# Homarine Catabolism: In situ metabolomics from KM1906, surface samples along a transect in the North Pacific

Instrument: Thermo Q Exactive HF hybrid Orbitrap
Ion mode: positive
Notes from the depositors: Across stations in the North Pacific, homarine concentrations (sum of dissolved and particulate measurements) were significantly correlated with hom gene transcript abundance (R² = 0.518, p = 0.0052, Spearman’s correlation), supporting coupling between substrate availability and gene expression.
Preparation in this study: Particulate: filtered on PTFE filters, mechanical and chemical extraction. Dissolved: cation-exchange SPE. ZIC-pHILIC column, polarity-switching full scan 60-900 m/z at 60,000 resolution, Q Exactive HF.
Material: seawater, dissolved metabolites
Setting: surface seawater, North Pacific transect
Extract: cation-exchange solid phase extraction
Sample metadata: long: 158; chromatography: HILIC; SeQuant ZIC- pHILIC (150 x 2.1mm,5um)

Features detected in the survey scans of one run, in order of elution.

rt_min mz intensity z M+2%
2.41 124.040 1.8e4 - -
2.41 356.280 1.8e4 - -
2.42 234.918 4.6e4 - -
2.42 123.041 3.6e4 - -
2.42 157.170 2.1e4 - -
2.42 229.118 1.9e4 - -
2.42 183.030 1.7e4 - -
2.42 158.097 1.6e4 - -
2.44 286.118 9.1e4 - -
2.44 187.050 5.8e4 - -
2.44 212.033 4.6e4 - -
2.44 144.077 2.2e4 - -
2.44 186.186 2.2e4 - -
2.44 187.127 1.8e4 - -
2.44 153.077 1.7e4 - -
2.44 150.092 1.6e4 - -
2.46 144.928 7.9e4 - -
2.46 166.975 3.0e4 - -
2.46 438.379 1.8e4 - -
2.46 136.062 1.8e4 - -
2.47 72.045 2.9e4 - -
2.47 304.176 1.8e4 - -
2.47 159.031 1.7e4 - -
2.47 125.096 1.6e4 - -
2.49 163.050 8.0e4 - -
2.49 195.113 2.1e4 - -
2.49 357.099 1.8e4 - -
2.49 334.945 1.8e4 - -
2.50 158.081 7.6e4 - -
2.50 256.059 3.3e4 - -
2.50 94.029 3.0e4 - -
2.50 71.050 2.2e4 - -
2.50 219.048 2.0e4 - -
2.52 168.946 4.9e4 - -
2.52 328.165 2.3e4 - -
2.52 153.066 2.0e4 - -
2.52 151.087 1.8e4 - -
2.54 126.066 2.9e4 - -
2.54 133.097 1.6e4 - -
2.55 149.014 4.7e4 - -
2.55 355.935 4.5e4 - -
2.55 235.913 2.5e4 - -
2.55 151.012 2.1e4 - -
2.57 353.937 9.2e4 - -
2.57 233.915 3.1e4 - -
2.57 130.967 1.9e4 - -
2.57 422.870 1.8e4 - -
2.57 252.026 1.6e4 - -
2.58 123.056 6.6e4 - -
2.58 162.033 3.5e4 - -
2.58 142.098 2.3e4 - -
2.58 227.559 1.9e4 - -
2.58 268.155 1.7e4 - -
2.58 125.082 1.6e4 - -
2.58 95.019 1.5e4 - -
2.60 398.994 2.6e4 - -
2.60 230.085 2.4e4 - -
2.60 78.956 2.0e4 - -
2.60 709.516 1.8e4 - -
2.62 157.097 3.5e4 - -
2.62 240.919 2.1e4 - -
2.62 227.201 1.7e4 - -
2.63 437.347 1.7e4 - -
2.63 384.146 1.7e4 - -
2.65 84.056 4.3e4 - -
2.65 218.937 2.3e4 - -
2.65 136.103 2.1e4 - -
2.65 208.170 2.1e4 - -
2.65 343.155 1.6e4 - -
2.66 124.097 5.0e4 - -
2.66 184.061 3.2e4 - -
2.66 135.056 2.2e4 - -
2.66 456.883 1.8e4 - -
2.66 181.123 1.8e4 - -
2.66 357.099 1.8e4 - -
2.66 216.123 1.6e4 - -
2.68 359.243 7.4e4 - -
2.68 188.027 2.4e4 - -
2.68 185.092 2.0e4 - -
2.68 179.064 1.8e4 - -
2.68 91.051 1.6e4 - -
2.69 218.212 1.6e4 - -
2.69 115.051 1.6e4 - -
2.71 334.945 1.6e4 - -
2.72 121.040 1.6e4 - -
2.74 93.071 1.7e4 - -
2.74 114.128 1.6e4 - -
2.74 251.985 1.6e4 - -
2.77 117.139 2.1e4 - -
2.77 186.953 1.8e4 - -
2.77 213.160 1.7e4 - -
2.79 137.035 2.8e4 - -
2.79 358.235 2.2e4 - -
2.79 208.155 1.7e4 - -
2.80 184.181 9.7e4 - -
2.80 192.096 4.3e4 - -
2.80 315.191 3.9e4 - -
2.80 91.051 1.7e4 - -
2.80 343.154 1.7e4 - -
2.80 493.328 1.6e4 - -
2.82 141.114 8.5e4 - -
2.82 69.045 5.7e4 - -
2.82 216.123 2.0e4 - -
2.82 265.178 1.7e4 - -
2.83 120.056 9.2e4 - -
2.83 360.249 3.7e4 - -
2.83 460.270 2.2e4 - -
2.83 181.061 2.2e4 - -
2.85 294.952 8.7e4 - -
2.85 235.081 3.8e4 - -
2.86 314.186 8.2e4 - -
2.86 210.113 2.0e4 - -
2.86 304.249 1.7e4 - -
2.86 139.087 1.7e4 - -
2.90 212.165 1.8e4 - -
2.90 347.180 1.7e4 - -
2.91 138.055 8.3e4 - -
2.91 113.079 1.9e4 - -
2.93 131.076 9.1e4 - -
2.93 153.057 2.9e4 - -
2.93 318.301 1.8e4 - -
2.94 400.888 7.6e4 - -
2.94 191.013 2.8e4 - -
2.94 475.298 2.1e4 - -
2.94 305.108 1.9e4 - -
2.94 432.239 1.5e4 - -
2.96 216.066 1.0e5 - -
2.96 250.051 3.5e4 - -
2.96 478.866 3.3e4 - -
2.96 193.095 2.9e4 - -
2.96 389.090 2.7e4 - -
2.96 322.911 2.4e4 - -
2.96 263.042 2.1e4 - -
2.96 316.188 1.9e4 - -
2.97 155.045 2.7e4 - -
2.97 189.149 1.6e4 - -
2.97 136.076 1.6e4 - -
2.99 147.077 3.1e4 - -
2.99 155.082 1.8e4 - -
2.99 198.149 1.7e4 - -
3.00 367.095 4.9e4 - -
3.00 71.069 3.3e4 - -
3.00 259.022 3.0e4 - -
3.00 280.046 2.9e4 - -
3.00 425.267 2.0e4 - -
3.00 438.380 1.8e4 - -
3.00 357.099 1.7e4 - -
3.00 278.212 1.7e4 - -
3.00 136.062 1.6e4 - -
3.02 112.062 7.6e4 - -
3.02 187.127 2.1e4 - -
3.02 125.082 1.8e4 - -
3.02 179.064 1.7e4 - -
3.02 97.051 1.6e4 - -
3.04 202.108 1.8e4 - -
3.04 213.160 1.6e4 - -
3.04 288.254 1.6e4 - -
3.04 136.103 1.6e4 - -
3.05 166.050 3.6e4 - -
3.05 203.139 3.6e4 - -
3.05 197.021 2.6e4 - -
3.05 399.892 2.4e4 - -
3.07 227.557 1.8e4 - -
3.08 319.055 2.1e4 - -
3.08 482.406 1.8e4 - -
3.08 356.280 1.8e4 - -
3.08 85.052 1.6e4 - -
3.10 251.223 2.1e4 - -
3.10 275.278 2.1e4 - -
3.10 338.057 1.7e4 - -
3.10 150.092 1.6e4 - -
3.11 227.201 1.6e4 - -
3.14 113.071 4.5e4 - -
3.14 100.040 1.8e4 - -
3.14 125.096 1.7e4 - -
3.16 114.128 1.6e4 - -
3.18 168.158 2.1e4 - -
3.18 193.002 1.7e4 - -
3.19 188.027 1.7e4 - -
3.21 104.108 2.2e4 - -
3.21 155.107 1.6e4 - -
3.25 141.114 8.1e4 - -
3.25 159.031 2.3e4 - -
3.25 262.238 1.9e4 - -
3.25 340.349 1.7e4 - -
3.27 150.128 2.9e4 - -
3.27 195.077 1.8e4 - -
3.29 171.186 1.9e4 - -
3.30 411.057 2.4e4 - -
3.30 552.872 2.1e4 - -
3.30 246.243 2.0e4 - -
3.30 199.108 1.6e4 - -
3.32 183.030 1.9e4 - -
3.32 212.165 1.8e4 - -
3.32 144.081 1.8e4 - -
3.32 142.098 1.7e4 - -
3.32 278.212 1.6e4 - -
3.33 84.058 3.5e4 - -
3.35 150.055 1.7e4 - -
3.35 105.070 1.7e4 - -
